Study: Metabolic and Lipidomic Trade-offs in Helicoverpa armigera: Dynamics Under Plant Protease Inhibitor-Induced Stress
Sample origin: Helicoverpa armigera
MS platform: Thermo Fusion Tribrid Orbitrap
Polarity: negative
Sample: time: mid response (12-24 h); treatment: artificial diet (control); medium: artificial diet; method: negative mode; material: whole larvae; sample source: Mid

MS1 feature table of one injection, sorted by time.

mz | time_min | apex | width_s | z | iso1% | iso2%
691.4666 | 17.24 | 1.4e4 | 68 | - | - | -
584.8155 | 17.24 | 1.1e4 | 101 | - | - | -
607.8497 | 17.27 | 2.3e4 | 70 | - | - | -
529.8695 | 17.27 | 1.7e4 | 111 | - | - | -
573.8565 | 17.27 | 1.4e4 | 48 | - | - | -
893.3096 | 17.27 | 1.4e4 | 84 | - | - | -
935.7995 | 17.27 | 1.1e4 | 92 | - | - | -
734.9104 | 17.27 | 1.0e4 | 122 | - | - | -
701.1029 | 17.27 | 1.0e4 | 18 | - | - | -
841.7926 | 17.30 | 2.4e4 | 97 | - | - | -
947.7879 | 17.30 | 2.1e4 | 63 | - | - | -
738.8109 | 17.30 | 1.5e4 | 90 | - | - | -
603.8341 | 17.30 | 1.4e4 | 68 | - | - | -
1079.7464 | 17.30 | 1.3e4 | 45 | - | - | -
944.7707 | 17.30 | 1.1e4 | 45 | - | - | -
909.7798 | 17.33 | 2.2e4 | 83 | - | - | -
666.9228 | 17.33 | 1.6e4 | 122 | - | - | -
1182.7272 | 17.33 | 1.2e4 | 82 | - | - | -
723.5368 | 17.33 | 1.1e4 | 56 | - | - | -
732.8168 | 17.33 | 1.1e4 | 90 | - | - | -
675.8374 | 17.36 | 3.3e4 | 91 | - | - | -
879.8004 | 17.36 | 2.6e4 | 81 | - | - | -
1044.7546 | 17.36 | 2.6e4 | 101 | - | - | -
877.8410 | 17.36 | 1.5e4 | 104 | - | - | -
1085.7630 | 17.36 | 1.1e4 | 13 | - | - | -
938.7576 | 17.36 | 9.2e3 | 18 | - | - | -
711.3316 | 17.36 | 8.8e3 | 18 | - | - | -
812.8115 | 17.39 | 3.0e4 | 84 | - | - | -
1046.7522 | 17.39 | 2.1e4 | 106 | - | - | -
1010.7613 | 17.39 | 1.4e4 | 81 | - | - | -
565.1268 | 17.39 | 1.3e4 | 125 | - | - | -
874.7863 | 17.39 | 1.2e4 | 88 | - | - | -
656.3523 | 17.39 | 1.1e4 | 14 | - | - | -
843.7920 | 17.39 | 9.6e3 | 99 | - | - | -
811.8128 | 17.42 | 3.0e4 | 84 | - | - | -
1114.7396 | 17.42 | 1.7e4 | 45 | - | - | -
689.3471 | 17.42 | 1.4e4 | 91 | - | - | -
528.8535 | 17.42 | 1.1e4 | 113 | - | - | -
836.7759 | 17.42 | 1.1e4 | 66 | - | - | -
357.0940 | 17.42 | 8.4e3 | 22 | - | - | -
676.8361 | 17.45 | 3.4e4 | 61 | 1 | 38 | -
744.8239 | 17.45 | 3.2e4 | 84 | 1 | 43 | -
875.7843 | 17.45 | 2.0e4 | 48 | - | - | -
715.3477 | 17.45 | 1.7e4 | 40 | - | - | -
498.9139 | 17.45 | 1.2e4 | 129 | - | - | -
949.7862 | 17.45 | 1.2e4 | 27 | - | - | -
913.7945 | 17.48 | 2.5e4 | 66 | 1 | 85 | 57
608.8482 | 17.48 | 2.2e4 | 70 | - | - | -
1016.7743 | 17.48 | 2.2e4 | 40 | - | - | -
1152.7491 | 17.48 | 2.1e4 | 20 | - | - | -
806.7987 | 17.48 | 1.8e4 | 41 | - | - | -
1045.7542 | 17.48 | 1.7e4 | 81 | - | - | -
750.8384 | 17.48 | 1.2e4 | 56 | - | - | -
779.8164 | 17.48 | 1.1e4 | 77 | - | - | -
792.3276 | 17.48 | 1.1e4 | 70 | - | - | -
744.3266 | 17.48 | 1.0e4 | 23 | - | - | -
682.3523 | 17.48 | 9.0e3 | 27 | - | - | -
976.7670 | 17.51 | 4.3e4 | 113 | - | - | -
910.7767 | 17.51 | 4.1e4 | 117 | - | - | -
710.8301 | 17.51 | 3.7e4 | 79 | - | - | -
641.8437 | 17.51 | 3.1e4 | 66 | - | - | -
613.8627 | 17.51 | 3.0e4 | 79 | - | - | -
880.7992 | 17.51 | 2.6e4 | 59 | - | - | -
942.7739 | 17.51 | 1.3e4 | 75 | - | - | -
894.3094 | 17.51 | 1.2e4 | 16 | - | - | -
820.3080 | 17.51 | 1.1e4 | 27 | - | - | -
724.3399 | 17.51 | 1.1e4 | 65 | - | - | -
444.8990 | 17.51 | 9.7e3 | 25 | - | - | -
945.8287 | 17.51 | 8.8e3 | 74 | - | - | -
709.8314 | 17.54 | 3.3e4 | 74 | - | - | -
845.8069 | 17.54 | 2.5e4 | 61 | - | - | -
1185.7445 | 17.54 | 2.5e4 | 22 | - | - | -
1050.7682 | 17.54 | 2.4e4 | 41 | - | - | -
813.8107 | 17.54 | 1.3e4 | 75 | - | - | -
961.2974 | 17.54 | 1.2e4 | 9 | 2 | 91 | -
808.7966 | 17.54 | 1.1e4 | 79 | - | - | -
826.3207 | 17.54 | 1.1e4 | 36 | - | - | -
852.3206 | 17.54 | 1.0e4 | 29 | - | - | -
680.8520 | 17.57 | 6.5e4 | 75 | 1 | 64 | 24
846.8054 | 17.57 | 3.5e4 | 29 | 1 | 36 | -
778.8177 | 17.57 | 3.4e4 | 83 | - | - | -
948.7865 | 17.57 | 2.5e4 | 54 | - | - | -
809.8534 | 17.57 | 2.0e4 | 113 | - | - | -
694.3615 | 17.57 | 1.9e4 | 65 | - | - | -
1117.7559 | 17.57 | 1.6e4 | 66 | - | - | -
1028.7781 | 17.57 | 1.4e4 | 32 | - | - | -
791.3281 | 17.57 | 1.3e4 | 83 | - | - | -
445.0743 | 17.57 | 1.3e4 | 23 | - | - | -
853.8220 | 17.57 | 1.0e4 | 52 | - | - | -
783.8347 | 17.60 | 6.5e4 | 99 | - | - | -
715.8476 | 17.60 | 6.3e4 | 111 | - | - | -
612.8644 | 17.60 | 4.3e4 | 81 | - | - | -
743.8251 | 17.60 | 3.2e4 | 90 | - | - | -
981.7818 | 17.60 | 2.8e4 | 61 | 1 | 84 | 47
1015.7753 | 17.60 | 2.2e4 | 49 | - | - | -
1049.7693 | 17.60 | 2.1e4 | 50 | - | - | -
885.3163 | 17.60 | 1.6e4 | 33 | - | - | -
1181.7286 | 17.60 | 1.5e4 | 47 | - | - | -
647.3597 | 17.60 | 1.5e4 | 25 | - | - | -
757.3344 | 17.60 | 1.5e4 | 88 | 1 | 77 | -
919.3101 | 17.60 | 1.4e4 | 50 | - | - | -
927.3038 | 17.60 | 1.2e4 | 27 | - | - | -
626.3740 | 17.60 | 1.2e4 | 47 | - | - | -
812.3144 | 17.60 | 1.2e4 | 14 | - | - | -
1147.7346 | 17.60 | 1.1e4 | 56 | - | - | -
1017.7737 | 17.60 | 1.1e4 | 27 | - | - | -
1153.7489 | 17.60 | 1.0e4 | 14 | - | - | -
1131.2659 | 17.60 | 1.0e4 | 13 | - | - | -
748.8397 | 17.63 | 7.0e4 | 67 | 1 | 65 | -
647.8606 | 17.63 | 6.5e4 | 110 | - | - | -
816.8275 | 17.63 | 6.2e4 | 54 | 1 | 81 | 18
884.8152 | 17.63 | 5.8e4 | 27 | 1 | 73 | -
953.8014 | 17.63 | 3.2e4 | 27 | - | - | -
777.8190 | 17.63 | 3.0e4 | 90 | - | - | -
728.3551 | 17.63 | 2.2e4 | 59 | - | - | -
377.0864 | 17.63 | 2.2e4 | 133 | - | - | -
1021.2916 | 17.63 | 2.0e4 | 29 | 1 | 72 | -
851.3228 | 17.63 | 1.9e4 | 27 | - | - | -
1084.7619 | 17.63 | 1.8e4 | 40 | - | - | -
1118.7555 | 17.63 | 1.8e4 | 63 | - | - | -
660.3681 | 17.63 | 1.7e4 | 86 | - | - | -
1097.7654 | 17.63 | 1.3e4 | 14 | - | - | -
785.8337 | 17.63 | 1.3e4 | 115 | - | - | -
1090.2781 | 17.63 | 1.1e4 | 16 | - | - | -
1165.2601 | 17.63 | 9.2e3 | 13 | - | - | -
1186.7434 | 17.66 | 2.3e4 | 31 | 1 | 57 | -
749.3414 | 17.66 | 1.9e4 | 41 | 1 | 58 | -
783.3350 | 17.66 | 1.8e4 | 31 | 1 | 73 | -
1083.7630 | 17.66 | 1.7e4 | 56 | - | - | -
987.2978 | 17.66 | 1.5e4 | 36 | 1 | 67 | -
681.3536 | 17.66 | 1.5e4 | 83 | - | - | -
1151.7504 | 17.66 | 1.4e4 | 77 | - | - | -
934.7824 | 17.66 | 1.3e4 | 86 | - | - | -
824.8138 | 17.66 | 1.3e4 | 27 | - | - | -
1051.7683 | 17.66 | 1.2e4 | 14 | - | - | -
653.3743 | 17.66 | 1.2e4 | 13 | - | - | -
1062.7725 | 17.66 | 1.0e4 | 16 | 2 | 117 | -
817.3291 | 17.69 | 1.8e4 | 43 | - | - | -
953.3043 | 17.69 | 1.7e4 | 50 | - | - | -
1123.2730 | 17.69 | 1.7e4 | 31 | 2 | 219 | -
866.7942 | 17.69 | 1.5e4 | 108 | - | - | -
886.3153 | 17.69 | 1.5e4 | 31 | - | - | -
520.9340 | 17.69 | 1.2e4 | 9 | - | - | -
892.8022 | 17.69 | 1.0e4 | 31 | - | - | -
721.3613 | 17.72 | 1.7e4 | 18 | - | - | -
967.8110 | 17.72 | 1.4e4 | 11 | - | - | -
1097.2713 | 17.72 | 1.2e4 | 27 | - | - | -
707.8458 | 17.72 | 9.3e3 | 13 | - | - | -
1089.2786 | 17.75 | 1.5e4 | 25 | - | - | -
1056.2848 | 17.75 | 1.4e4 | 13 | - | - | -
830.8323 | 17.75 | 1.4e4 | 16 | - | - | -
1022.7895 | 17.75 | 1.2e4 | 18 | - | - | -
1192.2611 | 17.75 | 1.0e4 | 14 | - | - | -
987.7960 | 17.78 | 4.4e4 | 36 | - | - | -
1036.1321 | 17.78 | 1.3e4 | 11 | - | - | -
1168.7645 | 17.78 | 1.2e4 | 11 | - | - | -
409.0974 | 17.78 | 1.2e4 | 15 | - | - | -
725.9643 | 17.81 | 1.2e4 | 9 | - | - | -
963.9209 | 17.88 | 1.2e4 | 13 | - | - | -
